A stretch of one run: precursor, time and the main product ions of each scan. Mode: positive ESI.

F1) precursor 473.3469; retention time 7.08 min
# big peaks [> 30 %]
473.3482
# small peaks [≤ 10 %]
471.2954

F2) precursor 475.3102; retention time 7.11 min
# big peaks [> 30 %]
475.3104,473.3480
# small peaks [≤ 10 %]
472.3019

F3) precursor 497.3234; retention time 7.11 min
# big peaks [> 30 %]
497.3232
# mid-size peaks [10–30 %]
494.3144
# small peaks [≤ 10 %]
495.8185,495.3145,494.8164,477.3036,433.1956,415.1841,277.0974,251.0813,241.2168,177.1135,133.0877,89.0607

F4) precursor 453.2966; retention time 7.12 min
# big peaks [> 30 %]
453.2968
# mid-size peaks [10–30 %]
450.7904,450.2873
# small peaks [≤ 10 %]
451.2928,428.7774,428.2756,371.2132,277.0990,251.0823,241.2200,233.0705,207.0561,133.0878,89.0612

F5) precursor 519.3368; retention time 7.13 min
# big peaks [> 30 %]
519.3367,517.3742
# small peaks [≤ 10 %]
516.8301,516.3281

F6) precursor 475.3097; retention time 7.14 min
# big peaks [> 30 %]
475.3097,473.3479
# mid-size peaks [10–30 %]
472.3011
# small peaks [≤ 10 %]
472.8028

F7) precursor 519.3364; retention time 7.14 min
# big peaks [> 30 %]
519.3368,517.3745
# small peaks [≤ 10 %]
516.8295,516.3281

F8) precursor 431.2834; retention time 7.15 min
# big peaks [> 30 %]
429.3214
# mid-size peaks [10–30 %]
431.2839,428.7772,428.2755

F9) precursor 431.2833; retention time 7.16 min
# big peaks [> 30 %]
431.2835,429.3216
# mid-size peaks [10–30 %]
428.7753,428.2746

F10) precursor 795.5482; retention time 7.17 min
# big peaks [> 30 %]
795.5486
# small peaks [≤ 10 %]
793.5338

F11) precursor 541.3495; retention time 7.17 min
# big peaks [> 30 %]
541.3495
# small peaks [≤ 10 %]
539.8405,539.3472,538.8418,538.3408,333.1913,241.2179,221.1396,177.1132,166.0931,144.0794,133.0866,89.0612

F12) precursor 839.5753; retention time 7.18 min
# big peaks [> 30 %]
839.5756
# small peaks [≤ 10 %]
837.5580

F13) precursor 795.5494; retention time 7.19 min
# big peaks [> 30 %]
795.5493
# small peaks [≤ 10 %]
793.5345

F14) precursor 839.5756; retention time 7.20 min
# big peaks [> 30 %]
839.5758
# small peaks [≤ 10 %]
837.5604

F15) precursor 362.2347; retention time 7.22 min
# big peaks [> 30 %]
362.2353
# mid-size peaks [10–30 %]
340.2224,277.0988,251.0819,233.0714,207.0558
# small peaks [≤ 10 %]
340.7256,321.1232,227.1063,189.0462,183.0798,181.0398,163.0291,161.0672

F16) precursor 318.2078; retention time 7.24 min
# big peaks [> 30 %]
318.2083,251.0818
# mid-size peaks [10–30 %]
296.1944,277.0973,233.0719,207.0547,205.0933,183.0797,163.0290,161.0668,149.0619
# small peaks [≤ 10 %]
227.1044,189.0439,181.0389

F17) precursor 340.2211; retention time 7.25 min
# big peaks [> 30 %]
340.2222
# mid-size peaks [10–30 %]
321.1237,318.2103,277.0979,251.0816,233.0713,207.0553
# small peaks [≤ 10 %]
227.1067,189.0446,183.0797,163.0758,163.0289,161.0668,105.0355

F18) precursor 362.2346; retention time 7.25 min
# big peaks [> 30 %]
362.2348
# mid-size peaks [10–30 %]
340.2214,277.0981,251.0816,233.0720,207.0557
# small peaks [≤ 10 %]
340.7226,321.1257,271.1314,205.0918,189.0461,181.0405,163.0291,161.0671

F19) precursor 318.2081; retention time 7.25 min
# big peaks [> 30 %]
318.2087,251.0820
# mid-size peaks [10–30 %]
296.1955,277.0983,233.0712,227.1075,207.0558,205.0917,189.0454,183.0793,163.0289,161.0659
# small peaks [≤ 10 %]
181.0395,149.0609

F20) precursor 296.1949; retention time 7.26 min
# big peaks [> 30 %]
296.1949,277.0985,251.0820,233.0713,207.0549,163.0294
# mid-size peaks [10–30 %]
225.0662,205.0921,189.0460,183.0789,181.0409,161.0659
# small peaks [≤ 10 %]
274.1810,145.0188

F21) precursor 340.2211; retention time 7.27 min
# big peaks [> 30 %]
340.2217
# mid-size peaks [10–30 %]
318.2089,277.0977,251.0815,233.0712,207.0553,163.0298,161.0659
# small peaks [≤ 10 %]
321.1226,227.1073,189.0453,183.0791,163.0767,105.0358

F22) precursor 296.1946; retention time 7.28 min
# big peaks [> 30 %]
296.1953,277.0970,251.0813,233.0707,207.0555
# mid-size peaks [10–30 %]
205.0937,189.0454,183.0791,181.0393,163.0294,161.0665,145.0189
# small peaks [≤ 10 %]
274.1846,225.0654

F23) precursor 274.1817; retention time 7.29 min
# big peaks [> 30 %]
274.1812,251.0813,233.0712,207.0560,189.0457,183.0788,181.0405,163.0288,161.0668,145.0182
# mid-size peaks [10–30 %]
225.0659,148.0581,139.0524,100.9924

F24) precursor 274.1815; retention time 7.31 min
# big peaks [> 30 %]
274.1818,251.0824,233.0712,207.0560,189.0444,183.0788,181.0400,163.0288,161.0668,145.0171,139.0541
# mid-size peaks [10–30 %]
225.0666,148.0572,126.0453

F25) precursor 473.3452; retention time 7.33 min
# big peaks [> 30 %]
473.3481
# small peaks [≤ 10 %]
471.3305,450.7921,450.2876,277.0966,251.0811,233.0718,207.0571,177.1123,133.0867,89.0618

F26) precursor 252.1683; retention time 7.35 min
# big peaks [> 30 %]
233.0713,207.0558,189.0444,181.0406,163.0292,161.0668,139.0537
# mid-size peaks [10–30 %]
252.1686,148.0578,145.0182,137.0131,126.0462,119.0038,100.9924

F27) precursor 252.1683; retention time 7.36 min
# big peaks [> 30 %]
252.1690,233.0703,207.0547,189.0447,181.0399,163.0295,161.0667,145.0180,139.0542,126.0447
# mid-size peaks [10–30 %]
148.0579,137.0137,119.0033,100.9925

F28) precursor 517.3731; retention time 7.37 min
# big peaks [> 30 %]
517.3740
# small peaks [≤ 10 %]
515.3591,494.8145,362.2366,296.1955,277.0974,274.1824,262.1231,251.0823,233.0735,177.1136,144.0784,133.0868,89.0608

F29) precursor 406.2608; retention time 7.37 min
# big peaks [> 30 %]
406.2612
# mid-size peaks [10–30 %]
384.2476,277.0965,251.0814
# small peaks [≤ 10 %]
365.1501,321.1243,271.1331,252.1697,233.0710,207.0554,205.0932,189.0430,163.0290,161.0656

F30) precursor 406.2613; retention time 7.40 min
# big peaks [> 30 %]
406.2616
# mid-size peaks [10–30 %]
384.2503,277.0981,251.0824
# small peaks [≤ 10 %]
384.7509,321.1240,315.1590,252.1689,233.0710,207.0555,189.0470,181.0378,163.0297,161.0654

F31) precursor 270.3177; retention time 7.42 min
# big peaks [> 30 %]
270.3180,228.9801,210.9696,192.9587
# mid-size peaks [10–30 %]
267.0311,257.0482,251.0833,249.0225,226.9653,207.0558,190.9641,174.9470,163.0305,136.9322

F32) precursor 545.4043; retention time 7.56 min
# big peaks [> 30 %]
545.4044
# small peaks [≤ 10 %]
543.3901,503.3294,487.3646

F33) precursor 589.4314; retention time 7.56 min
# big peaks [> 30 %]
589.4312
# small peaks [≤ 10 %]
587.4165,547.3547,531.3903,409.3506

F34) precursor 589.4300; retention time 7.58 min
# big peaks [> 30 %]
589.4314
# small peaks [≤ 10 %]
587.4150,547.3554,531.3962,409.3484

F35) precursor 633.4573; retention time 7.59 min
# big peaks [> 30 %]
633.4577
# small peaks [≤ 10 %]
631.4373,591.3809

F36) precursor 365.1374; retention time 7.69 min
# big peaks [> 30 %]
365.1364
# mid-size peaks [10–30 %]
333.2067
# small peaks [≤ 10 %]
333.7019,277.0948,245.0716,243.0966,142.9405

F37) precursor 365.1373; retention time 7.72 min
# big peaks [> 30 %]
365.1384
# small peaks [≤ 10 %]
363.2206,333.2082,173.1328,98.9772,81.0722

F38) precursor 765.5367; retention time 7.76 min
# big peaks [> 30 %]
765.5372
# small peaks [≤ 10 %]
763.5131,762.5483,762.5043,337.1025

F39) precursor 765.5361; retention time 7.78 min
# big peaks [> 30 %]
765.5364
# small peaks [≤ 10 %]
763.5180,763.4683,762.4983,761.4986,452.2702,451.2709,355.2882,337.1073

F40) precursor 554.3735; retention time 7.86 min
# big peaks [> 30 %]
554.3754
# small peaks [≤ 10 %]
552.3667,551.8676,551.3771,551.2797,537.4321,441.3196,327.2054,133.0875,89.0620

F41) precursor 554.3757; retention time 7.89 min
# big peaks [> 30 %]
554.3751
# small peaks [≤ 10 %]
552.8583,552.3671,551.8657,551.3801,503.3285,327.2014,261.1507,203.1130,175.1356,133.0887,117.0906,103.0402,89.0604

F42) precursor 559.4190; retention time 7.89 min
# big peaks [> 30 %]
559.4186
# mid-size peaks [10–30 %]
557.4049
# small peaks [≤ 10 %]
557.8511,557.3528,556.3864,555.8813,517.3410,441.3203,261.1354,133.0887

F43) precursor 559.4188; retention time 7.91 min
# big peaks [> 30 %]
559.4182
# mid-size peaks [10–30 %]
557.4044
# small peaks [≤ 10 %]
556.3876,555.8757,517.3417,441.3200,261.1452,215.1274

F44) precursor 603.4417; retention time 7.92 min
# big peaks [> 30 %]
603.4434
# mid-size peaks [10–30 %]
601.4313
# small peaks [≤ 10 %]
601.8812,601.3790,600.4162,600.2452,567.2776,545.4091,485.3467,429.3721,412.3704,411.3639,365.1353,261.1103

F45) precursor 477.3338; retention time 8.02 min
# big peaks [> 30 %]
477.3341,363.1723,307.1100
# mid-size peaks [10–30 %]
475.3258,251.0485
# small peaks [≤ 10 %]
474.8116,474.3138,441.3368,420.2380,419.2313,365.1772,364.1735,308.1125,253.0591

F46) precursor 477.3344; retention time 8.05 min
# big peaks [> 30 %]
477.3353
# mid-size peaks [10–30 %]
363.1757,307.1098
# small peaks [≤ 10 %]
475.3329,474.8143,474.3605,474.3144,419.2363,364.1775,308.1131,252.0514,251.0460,149.1327,89.0625

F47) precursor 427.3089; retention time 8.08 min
# big peaks [> 30 %]
427.3080
# mid-size peaks [10–30 %]
381.3183
# small peaks [≤ 10 %]
425.3236,382.3167,340.2778,339.2671,243.1715,187.1119,175.1134,147.1136,145.1001,135.1170,119.0843,95.0864

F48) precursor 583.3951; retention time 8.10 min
# big peaks [> 30 %]
583.3953
# small peaks [≤ 10 %]
581.3939,580.8784,580.3837,267.1573,133.0870,89.0599

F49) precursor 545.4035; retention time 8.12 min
# big peaks [> 30 %]
545.4045
# small peaks [≤ 10 %]
543.3795,542.3833,337.1059

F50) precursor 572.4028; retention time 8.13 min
# big peaks [> 30 %]
570.4135,569.4021
# mid-size peaks [10–30 %]
563.3767,505.3354,447.2921,389.2514,337.1057,175.1317,117.0927
# small peaks [≤ 10 %]
371.2417,365.1382,331.2054,233.1795,133.0891

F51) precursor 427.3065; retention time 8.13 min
# big peaks [> 30 %]
427.3050
# mid-size peaks [10–30 %]
425.3244,425.2890
# small peaks [≤ 10 %]
385.1848,157.0991,137.1325,109.1029

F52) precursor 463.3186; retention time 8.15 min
# big peaks [> 30 %]
463.3189,461.3253

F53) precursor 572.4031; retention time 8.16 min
# big peaks [> 30 %]
570.4034,569.4029
# mid-size peaks [10–30 %]
447.2983,337.1044,175.1319
# small peaks [≤ 10 %]
563.3768,505.3343,389.2524,365.1341,331.2098,313.1980,261.1164,117.0930

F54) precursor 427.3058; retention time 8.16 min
# big peaks [> 30 %]
427.3049
# mid-size peaks [10–30 %]
425.3229,425.2873
# small peaks [≤ 10 %]
360.8584,159.1166,149.1351,133.1028,95.0854

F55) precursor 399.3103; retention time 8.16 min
# big peaks [> 30 %]
399.3094
# mid-size peaks [10–30 %]
397.2927
# small peaks [≤ 10 %]
215.0241

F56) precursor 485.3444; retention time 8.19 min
# big peaks [> 30 %]
485.3459
# mid-size peaks [10–30 %]
483.3607
# small peaks [≤ 10 %]
483.2871,482.3435,482.2766,471.3505,447.2839,443.3101,339.2711

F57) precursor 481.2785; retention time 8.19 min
# big peaks [> 30 %]
481.2799
# mid-size peaks [10–30 %]
479.3405,479.3012
# small peaks [≤ 10 %]
479.2517,478.3334,443.3521,425.2158

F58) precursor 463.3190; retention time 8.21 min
# big peaks [> 30 %]
463.3190,461.3225
# small peaks [≤ 10 %]
199.0298

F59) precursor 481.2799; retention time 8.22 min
# big peaks [> 30 %]
481.2783,479.3372,479.2669
# mid-size peaks [10–30 %]
425.2127,423.1989
# small peaks [≤ 10 %]
478.3334,367.1335

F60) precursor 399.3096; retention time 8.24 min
# big peaks [> 30 %]
399.3094
# mid-size peaks [10–30 %]
397.3282,397.2917
# small peaks [≤ 10 %]
379.3166

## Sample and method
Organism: Homo sapiens
Mass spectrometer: impact
Study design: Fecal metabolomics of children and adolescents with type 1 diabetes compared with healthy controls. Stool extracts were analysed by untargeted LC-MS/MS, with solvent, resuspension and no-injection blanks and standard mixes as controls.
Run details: clinical group: healthy; extract: methanol-water (1:1); method: C18 reverse phase, positive ESI, Bruker Maxis Impact; material: feces
Title: SEED Grants - - Fecal
